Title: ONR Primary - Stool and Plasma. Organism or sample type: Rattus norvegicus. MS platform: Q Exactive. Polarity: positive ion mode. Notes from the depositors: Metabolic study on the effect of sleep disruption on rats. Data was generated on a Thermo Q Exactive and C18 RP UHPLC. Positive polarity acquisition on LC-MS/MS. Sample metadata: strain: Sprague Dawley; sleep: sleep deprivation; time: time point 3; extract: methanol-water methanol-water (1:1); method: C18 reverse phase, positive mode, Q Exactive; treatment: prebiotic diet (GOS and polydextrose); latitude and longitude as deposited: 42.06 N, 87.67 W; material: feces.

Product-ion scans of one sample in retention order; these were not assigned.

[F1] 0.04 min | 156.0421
{"mz_values": [156.0421, 113.9640, 131.9744, 72.9378, 90.9483, 74.0971, 130.0629, 115.9644, 114.9652, 108.9586, 133.9736, 73.9381],
 "intensity_values": [100, 61, 35, 35, 17, 14, 12, 7, 4, 4, 3, 3]}

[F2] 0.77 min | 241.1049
{"mz_values": [241.1032, 84.0815, 223.0711, 177.0659, 129.1022, 62.9633, 75.1043],
 "intensity_values": [100, 18, 13, 9, 9, 5, 5]}

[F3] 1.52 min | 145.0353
{"mz_values": [122.0194, 84.9602, 97.0081, 145.0350],
 "intensity_values": [100, 12, 9, 6]}

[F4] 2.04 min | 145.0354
{"mz_values": [122.0194, 97.0080, 84.9602, 86.0970, 145.0352],
 "intensity_values": [100, 10, 10, 6, 5]}

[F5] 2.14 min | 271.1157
{"mz_values": [271.1156, 242.1982, 157.1085, 70.0658, 86.0969, 72.0815, 183.1485, 84.0813, 140.0816],
 "intensity_values": [100, 18, 16, 14, 13, 9, 8, 8, 6]}

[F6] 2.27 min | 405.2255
{"mz_values": [405.2247, 387.2154, 72.0814, 70.0659, 86.0967, 343.0827, 110.0713, 84.0813, 57.9839, 117.9513],
 "intensity_values": [100, 13, 10, 10, 9, 5, 4, 4, 4, 4]}

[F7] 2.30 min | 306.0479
{"mz_values": [306.0473, 258.0438, 72.0815, 291.0245, 84.0814, 86.0970, 136.0760, 152.0727, 136.9584, 131.9743, 207.8092, 255.0437, 196.1218, 169.0436],
 "intensity_values": [100, 17, 16, 15, 11, 10, 8, 7, 7, 6, 6, 6, 6, 6]}

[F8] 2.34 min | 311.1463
{"mz_values": [311.1443, 86.0970, 265.1590, 70.0659, 84.0815, 120.0811, 187.1117, 72.0813, 247.1486, 193.0981, 293.1487, 111.0444, 131.8694, 129.1025, 118.1494, 132.0069],
 "intensity_values": [100, 14, 14, 13, 11, 8, 8, 7, 7, 6, 5, 5, 4, 4, 4, 4]}

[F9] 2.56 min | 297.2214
{"mz_values": [297.2211, 279.2112, 86.0968, 84.0814, 145.1011, 70.0657, 120.0810, 95.0865, 185.1323, 81.0702, 239.1804, 147.1162, 215.1437, 133.1014, 161.8325, 111.0552, 99.9710, 135.0809, 107.0860, 105.0704, 119.0715, 131.0853, 96.1264, 94.9992],
 "intensity_values": [100, 23, 17, 16, 14, 14, 14, 13, 13, 13, 12, 11, 10, 9, 9, 9, 8, 8, 8, 8, 7, 7, 7, 7]}

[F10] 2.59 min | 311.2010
{"mz_values": [86.0970, 70.0658, 84.0812, 251.1780, 136.0757, 120.0813, 157.1008, 110.0715, 293.1873, 87.0444, 293.1363, 229.1210, 105.0704, 247.1153, 140.8814, 69.0706, 91.0550],
 "intensity_values": [100, 76, 65, 65, 58, 50, 48, 48, 45, 42, 42, 39, 39, 37, 36, 33, 33]}

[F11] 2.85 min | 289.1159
{"mz_values": [289.1163, 261.1964, 164.0706, 126.0913, 70.0659, 120.0813, 164.0529, 73.9699, 134.1339, 81.0700, 243.2099, 83.9512, 63.0343],
 "intensity_values": [100, 17, 13, 12, 12, 12, 10, 7, 7, 7, 7, 6, 6]}

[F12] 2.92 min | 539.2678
{"mz_values": [539.2665, 86.0968, 481.2614, 72.0813, 129.1022, 233.2560, 147.0074],
 "intensity_values": [100, 17, 17, 14, 7, 6, 6]}

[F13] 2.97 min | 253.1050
{"mz_values": [253.1049, 197.1326, 207.1009, 157.1011, 119.0854, 147.1160, 183.1175, 95.0860, 121.1014, 225.1635, 107.0859, 81.0707, 109.1016, 171.1164, 84.0813, 166.0864, 207.1371, 105.0705, 206.8481, 83.0861, 155.0857, 99.8816, 117.1549, 50.9795, 50.9767],
 "intensity_values": [100, 10, 9, 8, 7, 7, 6, 6, 6, 6, 6, 6, 6, 6, 6, 6, 5, 5, 5, 5, 5, 4, 4, 4, 3]}

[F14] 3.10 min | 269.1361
{"mz_values": [269.1357, 252.1592, 145.1003, 107.0496, 251.1786, 209.1330, 205.1224, 159.1178, 95.0860, 81.0707, 105.0696, 251.1289, 70.0657, 114.8812, 223.1480, 171.1162, 213.1645, 84.0812, 160.0277, 95.9960, 110.8559],
 "intensity_values": [100, 7, 6, 6, 6, 5, 5, 5, 5, 5, 4, 4, 4, 4, 4, 4, 4, 4, 3, 3, 3]}

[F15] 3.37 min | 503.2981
{"mz_values": [503.2972, 386.1847, 86.0969, 387.1902, 485.2870, 72.0814, 105.1120, 217.8928, 249.9609, 84.0811, 212.1014, 84.0205, 58.0013, 163.1131, 93.9421, 51.9342],
 "intensity_values": [100, 15, 11, 11, 9, 9, 6, 5, 5, 5, 5, 4, 4, 4, 4, 4]}

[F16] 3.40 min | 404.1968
{"mz_values": [202.0838, 327.1675, 148.0734, 206.1171, 72.0813, 203.0872],
 "intensity_values": [100, 24, 21, 6, 6, 5]}

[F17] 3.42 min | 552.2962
{"mz_values": [552.2952, 70.0657, 86.0971, 120.0811, 180.1023, 84.0814, 96.9263, 95.1004, 100.9045],
 "intensity_values": [100, 11, 10, 7, 6, 5, 5, 5, 4]}

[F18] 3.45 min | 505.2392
{"mz_values": [86.0969, 487.2303, 427.2077, 230.1178, 180.1021, 140.0697, 98.0606, 248.1266, 290.1385, 205.0862, 445.2153, 272.1280, 95.0498, 249.1119, 74.0606, 385.1967, 231.1019, 112.0756, 163.8546, 327.8309, 172.2087, 124.0757, 119.0849],
 "intensity_values": [100, 77, 70, 59, 57, 52, 52, 51, 48, 48, 47, 44, 42, 37, 33, 30, 30, 30, 28, 27, 26, 26, 25]}

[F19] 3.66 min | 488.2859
{"mz_values": [196.1080, 178.0975, 488.2871, 110.0715, 184.1081, 197.1115],
 "intensity_values": [100, 25, 19, 8, 7, 4]}

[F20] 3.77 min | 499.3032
{"mz_values": [499.3053, 86.0969, 131.0866, 84.0813, 197.7998, 69.0704],
 "intensity_values": [100, 10, 7, 7, 6, 5]}

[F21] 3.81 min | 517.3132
{"mz_values": [517.3181, 130.0500, 213.1228, 499.3042, 180.1012, 150.0529, 361.7312, 95.0855, 145.9844, 134.0976, 168.1481, 63.9170, 81.0706],
 "intensity_values": [100, 16, 14, 14, 8, 7, 7, 7, 7, 6, 6, 6, 6]}

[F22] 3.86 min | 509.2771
{"mz_values": [180.1019, 144.0808, 168.1019, 217.0971, 305.1855, 293.1854],
 "intensity_values": [100, 33, 14, 13, 7, 6]}

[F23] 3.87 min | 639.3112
{"mz_values": [345.1548, 224.0657, 212.0658, 389.1448, 514.2288, 470.2423, 639.3127, 346.1594, 140.0681, 337.1504, 476.0605, 72.0813, 151.8063],
 "intensity_values": [100, 72, 47, 46, 42, 13, 11, 10, 10, 8, 7, 6, 6]}

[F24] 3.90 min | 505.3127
{"mz_values": [505.3105, 86.0970, 133.1008, 120.0814, 107.0862, 309.7990, 221.7411, 105.9348, 70.0656, 62.0607, 75.9171],
 "intensity_values": [100, 23, 9, 9, 8, 8, 7, 6, 6, 6, 6]}

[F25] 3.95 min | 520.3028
{"mz_values": [520.3047, 180.1021, 70.0658, 456.3073, 139.1112, 84.0819, 61.0021, 59.9527],
 "intensity_values": [100, 7, 6, 6, 5, 5, 4, 4]}

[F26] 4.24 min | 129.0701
{"mz_values": [129.0703, 84.0814, 88.9531, 84.0449, 97.0078, 82.0659, 120.0235, 122.0192],
 "intensity_values": [100, 17, 11, 11, 9, 5, 5, 4]}

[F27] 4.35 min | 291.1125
{"mz_values": [289.0970, 291.1126],
 "intensity_values": [100, 77]}

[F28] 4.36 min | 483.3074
{"mz_values": [483.3141, 75.0269, 81.0706, 121.1014, 95.0859, 107.0855, 414.9546, 69.0706, 351.4061, 199.1463, 170.9260, 232.1818, 235.1727, 119.0860],
 "intensity_values": [100, 22, 11, 7, 7, 7, 6, 6, 6, 6, 6, 6, 6, 5]}

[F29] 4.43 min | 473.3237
{"mz_values": [473.3288, 109.1012, 107.0861, 81.0704, 95.0857, 121.1015, 145.1012, 149.0965, 173.1328, 159.1168, 161.1326, 180.1028, 135.1166, 199.1483, 157.1022, 131.0853, 396.0110, 201.1632, 93.0704, 133.1014, 147.1175, 294.2195, 175.1115, 67.0548, 203.1793, 50.9837],
 "intensity_values": [100, 14, 14, 11, 9, 9, 9, 8, 8, 8, 8, 8, 7, 7, 7, 6, 6, 6, 6, 6, 6, 6, 6, 5, 5, 5]}

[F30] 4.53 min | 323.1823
{"mz_values": [323.1825, 305.2255, 83.0859, 107.0857, 95.0857, 223.1438, 305.1756, 81.0701, 181.1033, 123.0798],
 "intensity_values": [100, 5, 4, 4, 4, 4, 4, 3, 3, 3]}

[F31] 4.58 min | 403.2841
{"mz_values": [367.2635, 385.2753, 403.2882, 349.2522, 95.0860, 119.0857, 93.0705, 368.2671, 159.1166, 109.1015, 81.0705, 107.0859, 145.1011, 135.1169, 386.2777, 133.1012, 99.0443, 121.1013, 199.1477, 367.2236, 385.2346, 185.1330, 147.1169, 149.1326, 171.1167, 173.1320, 157.1008, 261.1852],
 "intensity_values": [100, 96, 84, 31, 29, 27, 24, 23, 22, 22, 21, 20, 20, 19, 18, 17, 16, 15, 15, 14, 14, 14, 14, 14, 14, 13, 13, 13]}

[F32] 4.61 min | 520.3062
{"mz_values": [520.3052, 426.2197, 435.2326, 357.6770, 102.0916, 292.8302, 433.1960, 306.8127, 353.7021, 263.9806, 81.0698, 90.0521, 75.8840, 54.9402],
 "intensity_values": [100, 5, 5, 5, 5, 5, 4, 4, 4, 4, 4, 4, 4, 3]}

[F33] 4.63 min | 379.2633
{"mz_values": [379.2611, 267.1742, 361.2520, 227.1436, 349.2515, 237.1635, 109.1015, 199.1481, 253.1587, 241.1583, 95.0859, 139.1116, 121.1012, 81.0704, 157.1012, 211.1479, 235.1475, 181.1008, 195.1163, 295.2059, 209.1327, 279.1746, 268.1783, 305.1902, 147.1162, 253.1952, 323.2361, 83.0860],
 "intensity_values": [100, 49, 28, 28, 22, 19, 19, 18, 18, 17, 14, 13, 12, 12, 11, 10, 10, 10, 10, 9, 9, 9, 8, 8, 8, 7, 7, 7]}

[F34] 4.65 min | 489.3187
{"mz_values": [489.3143, 471.3066, 81.0704, 95.0859, 121.1016, 116.0704, 109.1017, 441.1609, 135.8477, 180.9472, 309.9649, 107.0856, 69.0782, 93.9056],
 "intensity_values": [100, 19, 18, 14, 10, 9, 9, 7, 7, 7, 7, 6, 6, 6]}

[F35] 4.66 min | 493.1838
{"mz_values": [493.1852, 142.9388, 95.0862, 119.0860, 465.2538, 197.1311, 360.2700, 438.6702, 384.6731],
 "intensity_values": [100, 13, 12, 10, 9, 7, 7, 7, 7]}

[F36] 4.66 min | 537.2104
{"mz_values": [537.2103, 142.9384, 125.9359, 417.2616, 435.1047, 382.2065, 390.8324, 457.2574, 309.7584, 63.9553, 60.9274],
 "intensity_values": [100, 17, 10, 5, 3, 2, 2, 2, 2, 2, 2]}

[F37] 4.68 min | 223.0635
{"mz_values": [223.0632, 162.0912, 56.9656, 176.9802, 208.1229, 214.1118, 55.0551, 107.0862, 95.0860, 217.0744, 93.0704, 82.9067, 77.0716, 195.0633],
 "intensity_values": [100, 15, 15, 12, 11, 11, 10, 10, 9, 9, 8, 8, 7, 7]}

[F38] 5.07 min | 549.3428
{"mz_values": [180.1020, 257.1642, 134.0967, 305.1857, 181.1048, 258.1675],
 "intensity_values": [100, 35, 22, 6, 5, 5]}

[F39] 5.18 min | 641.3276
{"mz_values": [224.0658, 337.1496, 212.0657, 315.1678, 349.1493, 338.1535, 225.0695],
 "intensity_values": [100, 66, 32, 18, 12, 6, 5]}

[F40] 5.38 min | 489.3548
{"mz_values": [489.3598, 109.1015, 430.2107, 121.1015, 95.0862, 75.0269, 107.0866, 133.1008, 119.0856, 239.0907, 86.0971, 61.0323],
 "intensity_values": [100, 5, 4, 3, 3, 3, 3, 3, 3, 3, 2, 2]}

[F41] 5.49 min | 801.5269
{"mz_values": [411.2509, 413.2651, 412.2541, 414.2712, 756.8967, 549.0320, 409.9403, 538.9456],
 "intensity_values": [100, 88, 39, 14, 5, 5, 5, 5]}

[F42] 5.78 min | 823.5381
{"mz_values": [449.2569, 431.2469, 413.2349, 447.2418, 448.2467, 467.2660, 450.2594, 429.2326, 430.2348, 432.2527, 395.2253, 83.0860],
 "intensity_values": [100, 58, 36, 27, 23, 22, 13, 8, 6, 5, 5, 4]}

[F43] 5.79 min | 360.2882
{"mz_values": [360.2879, 95.0860, 81.0705, 109.1013, 110.1048, 136.1201, 122.1046, 162.1360, 249.1753, 96.0893, 148.1205, 107.0860, 216.1827, 150.1360, 217.1859, 135.1167, 263.1908, 147.1171, 121.1014, 82.0740, 248.1724, 108.0894, 277.2068, 149.1329, 134.1047, 105.0701, 119.0859, 120.0889],
 "intensity_values": [100, 56, 49, 45, 44, 43, 41, 39, 39, 38, 36, 36, 36, 35, 34, 33, 32, 31, 31, 31, 30, 28, 28, 27, 27, 27, 25, 25]}

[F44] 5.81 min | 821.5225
{"mz_values": [447.2417, 429.2315, 448.2458, 465.2521, 430.2333, 422.4733, 766.5228, 313.1152, 541.4188],
 "intensity_values": [100, 33, 22, 11, 6, 4, 4, 4, 4]}

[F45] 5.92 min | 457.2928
{"mz_values": [457.2880, 95.0859, 149.0964, 439.3192, 121.1013, 81.0708, 109.1016, 69.0708, 135.1170, 239.9125, 161.1322, 175.1483, 145.1003, 107.0860, 93.0707, 376.1564, 187.1496, 83.0110, 141.0551, 305.1923, 126.1004],
 "intensity_values": [100, 11, 9, 7, 6, 5, 5, 5, 5, 4, 4, 4, 4, 4, 4, 4, 4, 4, 4, 3, 3]}

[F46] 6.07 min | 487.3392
{"mz_values": [80.9485, 487.3445, 109.1015, 413.2575, 96.9991],
 "intensity_values": [100, 54, 9, 9, 6]}

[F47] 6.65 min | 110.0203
{"mz_values": [87.0046, 96.0097, 67.0549, 88.0047, 97.0099, 81.0704, 77.9993],
 "intensity_values": [100, 20, 13, 10, 8, 5, 4]}

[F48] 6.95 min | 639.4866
{"mz_values": [339.2203, 357.2309, 321.2100, 375.2422, 340.2234, 358.2347, 639.4860, 380.2455],
 "intensity_values": [100, 66, 28, 10, 8, 7, 7, 6]}

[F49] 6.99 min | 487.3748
{"mz_values": [487.3764, 445.2681, 365.6561, 68.0325],
 "intensity_values": [100, 19, 6, 4]}

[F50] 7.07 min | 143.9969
{"mz_values": [121.9663, 79.0185, 84.9602, 88.0237, 62.9299, 102.9705, 56.9656, 120.9649, 122.0195, 120.9813, 103.9560, 70.0132, 116.9723, 134.0130, 61.9285],
 "intensity_values": [100, 69, 61, 60, 18, 15, 14, 13, 12, 11, 8, 7, 6, 5, 4]}

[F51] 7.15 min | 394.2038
{"mz_values": [371.1877, 353.1772, 351.1622, 372.1920, 369.1736, 394.2063],
 "intensity_values": [100, 24, 14, 10, 7, 7]}
